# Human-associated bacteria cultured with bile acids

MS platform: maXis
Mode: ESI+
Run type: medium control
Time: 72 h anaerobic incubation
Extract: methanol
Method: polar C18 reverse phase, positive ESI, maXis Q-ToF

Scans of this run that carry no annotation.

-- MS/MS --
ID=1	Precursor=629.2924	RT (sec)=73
| mass | INTENSITY |
| ---: | ---: |
| 501.229 | 999 |
| 331.161 | 701 |
| 502.239 | 411 |
| 155.083 | 400 |
| 483.218 | 375 |
| 152.059 | 337 |
| 629.285 | 301 |
| 268.126 | 279 |
| 229.073 | 262 |
| 332.168 | 229 |
| 503.236 | 221 |
| 389.184 | 215 |
| 129.062 | 212 |
| 443.199 | 204 |
| 136.062 | 199 |
| 185.091 | 196 |
| 242.108 | 182 |
| 171.075 | 179 |
| 211.107 | 174 |
| 147.052 | 171 |
| 299.185 | 163 |
| 279.129 | 157 |
| 360.955 | 157 |
| 355.161 | 155 |
| 399.203 | 155 |
| 133.046 | 152 |
| 284.123 | 152 |
| 626.138 | 152 |

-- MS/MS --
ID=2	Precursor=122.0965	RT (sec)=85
| mass | INTENSITY |
| ---: | ---: |
| 79.054 | 999 |
| 105.070 | 953 |
| 103.055 | 661 |
| 77.038 | 528 |
| 105.044 | 225 |
| 106.074 | 165 |
| 96.996 | 141 |
| 94.064 | 125 |
| 78.984 | 111 |
| 104.056 | 104 |
| 95.049 | 83 |
| 80.059 | 82 |
| 103.996 | 71 |
| 81.035 | 53 |
| 81.937 | 52 |
| 102.924 | 46 |

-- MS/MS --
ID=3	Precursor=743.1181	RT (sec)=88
| mass | INTENSITY |
| ---: | ---: |
| 622.027 | 999 |
| 623.036 | 162 |
| 122.097 | 151 |
| 105.072 | 130 |
| 435.978 | 44 |
| 413.074 | 43 |
| 78.071 | 42 |
| 416.155 | 41 |
| 565.673 | 41 |

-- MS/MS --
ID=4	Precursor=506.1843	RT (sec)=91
| mass | INTENSITY |
| ---: | ---: |
| 318.130 | 999 |
| 242.114 | 555 |
| 171.077 | 389 |
| 187.075 | 297 |
| 319.136 | 297 |
| 86.060 | 292 |
| 86.098 | 268 |
| 148.060 | 244 |
| 189.074 | 218 |
| 205.082 | 209 |
| 300.120 | 187 |
| 269.111 | 164 |
| 161.072 | 161 |
| 166.085 | 142 |
| 348.793 | 142 |
| 195.082 | 140 |
| 241.868 | 135 |
| 370.123 | 135 |
| 213.925 | 133 |
| 333.094 | 130 |
| 120.016 | 128 |
| 367.871 | 128 |
| 330.091 | 126 |
| 274.100 | 123 |
| 227.020 | 121 |
| 177.111 | 114 |
| 170.101 | 109 |
| 456.754 | 109 |

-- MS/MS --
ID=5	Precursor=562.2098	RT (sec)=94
| mass | INTENSITY |
| ---: | ---: |
| 280.119 | 999 |
| 234.111 | 168 |
| 252.125 | 131 |
| 131.056 | 114 |
| 262.106 | 111 |
| 178.084 | 95 |
| 189.089 | 91 |
| 120.081 | 76 |
| 115.038 | 73 |
| 282.155 | 71 |
| 412.163 | 70 |
| 173.130 | 67 |
| 235.112 | 65 |
| 229.120 | 64 |
| 229.064 | 63 |
| 544.204 | 61 |
| 281.119 | 60 |
| 287.118 | 56 |
| 298.129 | 54 |
| 559.282 | 54 |
| 201.128 | 53 |
| 216.108 | 51 |
| 218.082 | 49 |
| 355.958 | 49 |
| 299.135 | 48 |
| 362.209 | 48 |
| 130.064 | 45 |
| 307.016 | 45 |

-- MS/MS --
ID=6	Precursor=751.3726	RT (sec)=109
| mass | INTENSITY |
| ---: | ---: |
| 751.374 | 999 |
| 244.167 | 221 |
| 451.192 | 193 |
| 352.162 | 181 |
| 301.187 | 180 |
| 710.206 | 124 |
| 152.055 | 122 |
| 167.072 | 120 |
| 469.266 | 108 |
| 502.596 | 108 |
| 498.124 | 106 |
| 115.037 | 98 |
| 638.159 | 98 |
| 282.040 | 96 |
| 386.205 | 96 |
| 408.099 | 96 |
| 302.196 | 94 |
| 665.922 | 94 |
| 309.107 | 92 |
| 169.094 | 90 |
| 330.028 | 90 |
| 407.175 | 90 |
| 470.268 | 90 |
| 621.170 | 90 |
| 499.246 | 88 |
| 526.243 | 86 |
| 575.697 | 86 |
| 483.702 | 84 |

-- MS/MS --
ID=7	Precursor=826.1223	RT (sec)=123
| mass | INTENSITY |
| ---: | ---: |
| 622.029 | 999 |
| 188.071 | 516 |
| 205.100 | 120 |
| 623.032 | 117 |

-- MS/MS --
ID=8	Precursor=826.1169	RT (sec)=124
| mass | INTENSITY |
| ---: | ---: |
| 622.028 | 999 |
| 188.071 | 321 |
| 623.033 | 150 |
| 205.097 | 146 |

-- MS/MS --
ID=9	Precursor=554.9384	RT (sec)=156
| mass | INTENSITY |
| ---: | ---: |
| 86.095 | 999 |
| 229.151 | 467 |
| 286.177 | 467 |
| 326.210 | 464 |
| 84.079 | 450 |
| 155.083 | 439 |
| 102.056 | 398 |
| 255.121 | 300 |
| 120.079 | 289 |
| 554.936 | 287 |
| 171.114 | 260 |
| 475.218 | 260 |
| 167.092 | 257 |
| 159.092 | 250 |
| 175.116 | 246 |
| 183.147 | 246 |
| 129.066 | 244 |
| 435.277 | 241 |
| 475.729 | 241 |
| 267.131 | 234 |
| 228.138 | 232 |
| 549.930 | 230 |
| 553.330 | 230 |
| 226.122 | 223 |
| 463.886 | 214 |
| 549.357 | 203 |
| 434.227 | 200 |
| 549.600 | 200 |

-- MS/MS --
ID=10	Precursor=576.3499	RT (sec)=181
| mass | INTENSITY |
| ---: | ---: |
| 404.725 | 999 |
| 231.174 | 893 |
| 86.097 | 850 |
| 302.147 | 819 |
| 390.731 | 447 |
| 211.146 | 280 |
| 110.069 | 266 |
| 405.732 | 264 |
| 342.197 | 247 |
| 461.278 | 221 |
| 405.230 | 192 |
| 120.080 | 188 |
| 564.330 | 188 |
| 461.775 | 186 |
| 217.133 | 182 |
| 197.132 | 165 |
| 199.112 | 161 |
| 517.810 | 153 |
| 129.101 | 151 |
| 576.350 | 151 |
| 245.968 | 147 |
| 274.120 | 147 |
| 391.234 | 147 |
| 390.228 | 143 |
| 458.282 | 141 |
| 569.970 | 139 |
| 265.162 | 135 |
| 356.195 | 131 |

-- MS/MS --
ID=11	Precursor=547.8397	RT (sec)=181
| mass | INTENSITY |
| ---: | ---: |
| 376.218 | 999 |
| 86.096 | 943 |
| 362.721 | 471 |
| 231.169 | 404 |
| 432.762 | 394 |
| 376.716 | 322 |
| 183.149 | 314 |
| 327.691 | 314 |
| 377.220 | 288 |
| 433.265 | 246 |
| 188.070 | 216 |
| 362.214 | 201 |
| 205.099 | 190 |
| 240.158 | 190 |
| 212.153 | 184 |
| 313.696 | 173 |
| 118.087 | 169 |
| 245.138 | 169 |
| 418.755 | 156 |
| 211.145 | 143 |
| 230.119 | 143 |
| 302.678 | 143 |
| 120.079 | 136 |
| 254.156 | 134 |
| 122.070 | 132 |
| 187.143 | 130 |
| 485.274 | 130 |
| 183.082 | 128 |

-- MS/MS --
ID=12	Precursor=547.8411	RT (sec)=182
| mass | INTENSITY |
| ---: | ---: |
| 376.217 | 999 |
| 376.718 | 415 |
| 362.217 | 411 |
| 327.688 | 393 |
| 231.171 | 288 |
| 211.142 | 264 |
| 353.232 | 240 |
| 377.223 | 205 |
| 362.718 | 202 |
| 183.150 | 170 |
| 410.254 | 131 |
| 313.695 | 120 |
| 328.189 | 119 |
| 418.766 | 117 |
| 314.192 | 111 |
| 412.163 | 96 |
| 413.234 | 96 |
| 288.191 | 92 |
| 157.017 | 86 |
| 432.758 | 86 |
| 86.096 | 82 |
| 218.120 | 82 |
| 410.487 | 79 |
| 344.178 | 74 |
| 402.185 | 74 |
| 112.049 | 73 |
| 447.073 | 72 |
| 385.458 | 68 |

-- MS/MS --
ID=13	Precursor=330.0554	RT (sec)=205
| mass | INTENSITY |
| ---: | ---: |
| 156.018 | 999 |
| 311.084 | 834 |
| 83.084 | 489 |
| 314.206 | 413 |
| 296.055 | 393 |
| 240.005 | 351 |
| 162.137 | 338 |
| 269.968 | 338 |
| 312.083 | 338 |
| 114.064 | 331 |
| 115.004 | 331 |
| 157.082 | 331 |
| 84.959 | 324 |
| 302.248 | 324 |
| 155.070 | 310 |
| 289.964 | 310 |
| 167.089 | 296 |
| 184.073 | 289 |
| 108.046 | 282 |
| 293.069 | 276 |
| 230.868 | 269 |
| 173.099 | 262 |
| 325.145 | 262 |
| 160.925 | 248 |
| 263.123 | 248 |
| 281.919 | 248 |
| 152.105 | 241 |
| 283.950 | 241 |

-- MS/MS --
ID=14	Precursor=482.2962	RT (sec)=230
| mass | INTENSITY |
| ---: | ---: |
| 281.225 | 999 |
| 325.259 | 558 |
| 199.150 | 339 |
| 95.087 | 278 |
| 174.056 | 242 |
| 282.225 | 206 |
| 239.181 | 204 |
| 482.291 | 181 |
| 307.247 | 163 |
| 383.011 | 158 |
| 124.016 | 145 |
| 213.160 | 143 |
| 300.242 | 143 |
| 185.134 | 140 |
| 401.119 | 140 |
| 479.276 | 138 |
| 121.102 | 130 |
| 170.078 | 130 |
| 226.093 | 125 |
| 313.268 | 120 |
| 274.063 | 115 |
| 107.081 | 112 |
| 368.113 | 112 |
| 386.060 | 112 |
| 291.110 | 110 |
| 211.144 | 107 |
| 148.043 | 105 |
| 339.229 | 105 |

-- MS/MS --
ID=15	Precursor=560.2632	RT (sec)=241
| mass | INTENSITY |
| ---: | ---: |
| 560.261 | 999 |
| 558.237 | 111 |
| 329.977 | 66 |
| 545.477 | 61 |
| 535.719 | 60 |
| 429.396 | 45 |
| 423.124 | 44 |
| 472.111 | 44 |
| 385.176 | 43 |
| 393.046 | 40 |
| 308.109 | 39 |
| 433.025 | 39 |
| 481.560 | 39 |
| 129.097 | 39 |
| 491.015 | 39 |
| 517.308 | 38 |
| 432.090 | 37 |
| 137.131 | 36 |
| 507.255 | 36 |
| 534.187 | 36 |
| 439.294 | 33 |
| 337.251 | 31 |
| 429.224 | 30 |
| 558.674 | 30 |
| 329.121 | 29 |
| 423.011 | 29 |
| 552.224 | 29 |
| 399.136 | 28 |

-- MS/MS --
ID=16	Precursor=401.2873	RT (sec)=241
| mass | INTENSITY |
| ---: | ---: |
| 401.284 | 999 |
| 295.000 | 157 |
| 157.086 | 142 |
| 233.020 | 135 |
| 155.080 | 131 |
| 136.934 | 114 |
| 175.153 | 109 |
| 299.093 | 109 |
| 96.940 | 107 |
| 105.033 | 107 |
| 204.933 | 107 |
| 228.086 | 107 |
| 369.866 | 107 |
| 210.996 | 105 |
| 303.874 | 103 |
| 324.113 | 103 |
| 311.941 | 101 |
| 162.984 | 96 |
| 186.959 | 94 |
| 249.034 | 92 |
| 305.003 | 92 |
| 86.097 | 90 |
| 115.965 | 87 |
| 282.197 | 87 |
| 325.178 | 87 |
| 357.829 | 85 |
| 91.053 | 83 |
| 291.174 | 83 |

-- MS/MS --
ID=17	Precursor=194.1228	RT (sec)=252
| mass | INTENSITY |
| ---: | ---: |
| 135.044 | 999 |
| 107.050 | 851 |
| 85.945 | 166 |
| 84.959 | 129 |
| 93.070 | 89 |
| 108.048 | 77 |
| 124.035 | 77 |
| 100.021 | 76 |
| 136.044 | 69 |
| 152.998 | 64 |
| 188.925 | 62 |
| 150.934 | 58 |
| 172.952 | 58 |
| 190.963 | 57 |
| 136.929 | 50 |
| 151.113 | 48 |
| 131.948 | 41 |

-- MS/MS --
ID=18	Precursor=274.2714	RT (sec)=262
| mass | INTENSITY |
| ---: | ---: |
| 274.275 | 999 |
| 88.077 | 274 |
| 201.931 | 139 |
| 178.962 | 103 |
| 84.961 | 97 |
| 157.087 | 97 |
| 185.046 | 88 |
| 256.279 | 88 |
| 99.987 | 84 |
| 253.135 | 84 |
| 139.006 | 81 |
| 119.035 | 79 |
| 173.058 | 79 |
| 184.984 | 79 |
| 259.142 | 79 |
| 102.093 | 77 |
| 170.992 | 75 |
| 171.121 | 73 |
| 170.928 | 67 |
| 174.877 | 66 |
| 206.978 | 66 |
| 238.868 | 66 |
| 145.100 | 64 |
| 188.972 | 60 |
| 201.009 | 60 |
| 230.934 | 60 |
| 158.929 | 54 |
| 159.118 | 52 |

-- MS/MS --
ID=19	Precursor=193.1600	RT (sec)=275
| mass | INTENSITY |
| ---: | ---: |
| 135.044 | 999 |
| 107.049 | 265 |
| 90.902 | 132 |
| 154.941 | 73 |
| 177.106 | 62 |
| 143.966 | 59 |
| 136.047 | 58 |
| 136.970 | 56 |
| 146.089 | 54 |
| 82.933 | 49 |
| 134.892 | 48 |
| 82.065 | 46 |
| 160.911 | 45 |
| 97.968 | 44 |
| 188.922 | 43 |
| 113.961 | 41 |
| 117.040 | 41 |

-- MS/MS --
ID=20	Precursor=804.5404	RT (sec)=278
| mass | INTENSITY |
| ---: | ---: |
| 804.541 | 999 |
| 120.084 | 156 |
| 614.795 | 144 |
| 242.867 | 139 |
| 715.579 | 118 |
| 433.972 | 112 |
| 588.401 | 112 |
| 304.074 | 110 |
| 575.195 | 110 |
| 696.802 | 110 |
| 358.979 | 106 |
| 382.201 | 103 |
| 384.212 | 103 |
| 274.988 | 97 |
| 465.913 | 97 |
| 185.115 | 95 |
| 173.125 | 87 |
| 181.093 | 87 |
| 86.094 | 82 |
| 684.824 | 80 |
| 719.362 | 78 |
| 103.053 | 76 |
| 398.931 | 76 |
| 161.995 | 74 |
| 325.156 | 74 |
| 705.011 | 74 |
| 164.930 | 72 |
| 249.161 | 70 |

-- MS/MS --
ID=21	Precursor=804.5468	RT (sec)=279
| mass | INTENSITY |
| ---: | ---: |
| 804.537 | 999 |
| 183.065 | 172 |
| 241.081 | 167 |
| 744.819 | 162 |
| 300.998 | 156 |
| 335.175 | 148 |
| 565.484 | 143 |
| 575.018 | 140 |
| 628.912 | 140 |
| 168.065 | 132 |
| 633.410 | 132 |
| 595.987 | 129 |
| 199.105 | 127 |
| 627.484 | 127 |
| 86.096 | 124 |
| 236.041 | 124 |
| 314.983 | 124 |
| 188.920 | 116 |
| 409.982 | 113 |
| 455.873 | 113 |
| 695.013 | 113 |
| 506.158 | 110 |
| 217.081 | 105 |
| 506.935 | 105 |
| 624.131 | 105 |
| 120.083 | 100 |
| 152.933 | 100 |
| 422.105 | 100 |

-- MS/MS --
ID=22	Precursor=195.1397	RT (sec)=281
| mass | INTENSITY |
| ---: | ---: |
| 135.044 | 999 |
| 107.048 | 421 |
| 136.048 | 138 |
| 95.049 | 124 |
| 138.103 | 114 |
| 149.935 | 114 |
| 82.980 | 105 |
| 84.936 | 102 |
| 143.071 | 100 |
| 91.053 | 97 |
| 152.956 | 97 |
| 139.084 | 93 |
| 157.015 | 88 |
| 124.110 | 86 |
| 168.925 | 86 |
| 105.987 | 83 |
| 174.904 | 78 |
| 82.934 | 76 |
| 102.947 | 76 |
| 154.942 | 62 |
| 175.910 | 55 |

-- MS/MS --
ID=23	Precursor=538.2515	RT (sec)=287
| mass | INTENSITY |
| ---: | ---: |
| 538.253 | 999 |
| 520.246 | 206 |
| 184.070 | 125 |
| 521.248 | 97 |
| 415.712 | 79 |
| 104.108 | 69 |
| 398.978 | 62 |
| 296.096 | 60 |
| 345.033 | 54 |
| 536.266 | 52 |
| 352.089 | 51 |
| 518.445 | 51 |
| 140.067 | 48 |
| 210.852 | 48 |
| 519.544 | 46 |
| 188.974 | 44 |
| 424.817 | 41 |
| 448.817 | 41 |
| 106.005 | 40 |
| 183.000 | 39 |
| 283.951 | 38 |
| 322.951 | 37 |
| 415.175 | 37 |
| 117.994 | 36 |
| 246.905 | 36 |
| 518.920 | 35 |
| 82.945 | 33 |
| 313.821 | 33 |

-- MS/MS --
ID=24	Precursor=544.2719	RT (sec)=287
| mass | INTENSITY |
| ---: | ---: |
| 544.272 | 999 |
| 361.886 | 122 |
| 494.010 | 107 |
| 229.963 | 100 |
| 440.659 | 94 |
| 480.495 | 93 |
| 495.571 | 91 |
| 241.024 | 86 |
| 189.085 | 84 |
| 406.174 | 84 |
| 458.011 | 82 |
| 332.231 | 80 |
| 170.852 | 79 |
| 308.933 | 77 |
| 480.192 | 77 |
| 390.922 | 75 |
| 84.959 | 73 |
| 346.932 | 73 |
| 406.899 | 73 |
| 411.458 | 73 |
| 261.011 | 70 |
| 348.098 | 70 |
| 271.057 | 66 |
| 107.085 | 65 |
| 242.004 | 65 |
| 418.836 | 63 |
| 390.362 | 59 |
| 451.795 | 59 |

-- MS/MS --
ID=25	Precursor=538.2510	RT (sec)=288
| mass | INTENSITY |
| ---: | ---: |
| 538.251 | 999 |
| 520.247 | 199 |
| 184.073 | 155 |
| 502.229 | 155 |
| 503.221 | 66 |
| 239.233 | 51 |
| 521.241 | 51 |
| 398.296 | 49 |
| 400.849 | 49 |
| 109.064 | 48 |
| 514.953 | 46 |
| 252.957 | 45 |
| 506.504 | 45 |
| 355.276 | 44 |
| 441.196 | 44 |
| 503.265 | 44 |
| 324.938 | 43 |
| 105.069 | 42 |
| 228.950 | 42 |
| 301.007 | 41 |
| 357.171 | 39 |
| 211.169 | 38 |
| 468.049 | 38 |
| 104.108 | 37 |
| 140.070 | 37 |
| 518.228 | 35 |
| 352.965 | 33 |
| 518.153 | 32 |

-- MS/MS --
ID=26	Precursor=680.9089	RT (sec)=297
| mass | INTENSITY |
| ---: | ---: |
| 355.264 | 999 |
| 373.273 | 408 |
| 356.267 | 239 |
| 465.256 | 179 |
| 651.389 | 115 |
| 374.274 | 110 |
| 623.915 | 94 |
| 447.241 | 78 |
| 545.186 | 74 |
| 428.281 | 69 |
| 437.282 | 61 |
| 337.251 | 59 |
| 632.421 | 58 |
| 632.906 | 58 |
| 614.910 | 57 |
| 453.261 | 57 |
| 597.349 | 57 |
| 410.259 | 51 |
| 419.265 | 50 |
| 431.275 | 47 |
| 651.893 | 46 |
| 441.312 | 44 |
| 483.269 | 42 |

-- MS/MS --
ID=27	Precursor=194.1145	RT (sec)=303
| mass | INTENSITY |
| ---: | ---: |
| 135.044 | 999 |
| 107.048 | 288 |
| 98.973 | 121 |
| 100.020 | 117 |
| 136.048 | 115 |
| 146.975 | 113 |
| 100.075 | 102 |
| 114.932 | 95 |
| 81.068 | 93 |
| 153.068 | 87 |
| 121.077 | 82 |
| 122.105 | 82 |
| 117.072 | 80 |
| 136.928 | 80 |
| 143.995 | 72 |
| 107.927 | 61 |
| 136.080 | 61 |
| 118.921 | 48 |

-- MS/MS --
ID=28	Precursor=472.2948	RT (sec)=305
| mass | INTENSITY |
| ---: | ---: |
| 431.243 | 999 |
| 80.947 | 884 |
| 449.254 | 606 |
| 470.262 | 524 |
| 261.062 | 434 |
| 371.298 | 434 |
| 429.266 | 426 |
| 376.822 | 393 |
| 356.121 | 385 |
| 159.112 | 377 |
| 355.054 | 360 |
| 454.274 | 360 |
| 127.020 | 303 |
| 317.902 | 303 |
| 413.251 | 303 |
| 368.172 | 295 |
| 429.075 | 287 |
| 319.239 | 270 |
| 451.263 | 270 |
| 397.280 | 262 |
| 448.174 | 262 |
| 90.976 | 254 |
| 401.020 | 254 |
| 358.046 | 246 |
| 171.032 | 237 |
| 248.264 | 221 |
| 275.997 | 213 |
| 206.886 | 188 |

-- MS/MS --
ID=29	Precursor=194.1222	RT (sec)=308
| mass | INTENSITY |
| ---: | ---: |
| 107.049 | 999 |
| 135.045 | 884 |
| 168.952 | 107 |
| 108.050 | 78 |
| 188.934 | 78 |
| 107.930 | 69 |
| 180.904 | 69 |
| 132.048 | 68 |
| 137.961 | 59 |
| 128.001 | 56 |
| 134.943 | 56 |
| 125.973 | 54 |
| 77.036 | 53 |
| 168.923 | 51 |
| 136.051 | 49 |
| 108.912 | 47 |
| 171.977 | 47 |

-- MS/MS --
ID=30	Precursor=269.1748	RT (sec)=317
| mass | INTENSITY |
| ---: | ---: |
| 186.222 | 999 |
| 187.221 | 272 |
| 248.910 | 127 |
| 163.014 | 118 |
| 129.970 | 106 |
| 254.257 | 104 |
| 229.917 | 99 |
| 189.953 | 95 |
| 266.992 | 95 |
| 117.065 | 92 |
| 195.920 | 88 |
| 152.039 | 83 |
| 169.083 | 83 |
| 217.076 | 78 |
| 259.117 | 78 |
| 267.153 | 78 |
| 158.185 | 76 |
| 214.910 | 72 |
| 224.904 | 69 |
| 157.085 | 60 |
| 184.203 | 55 |
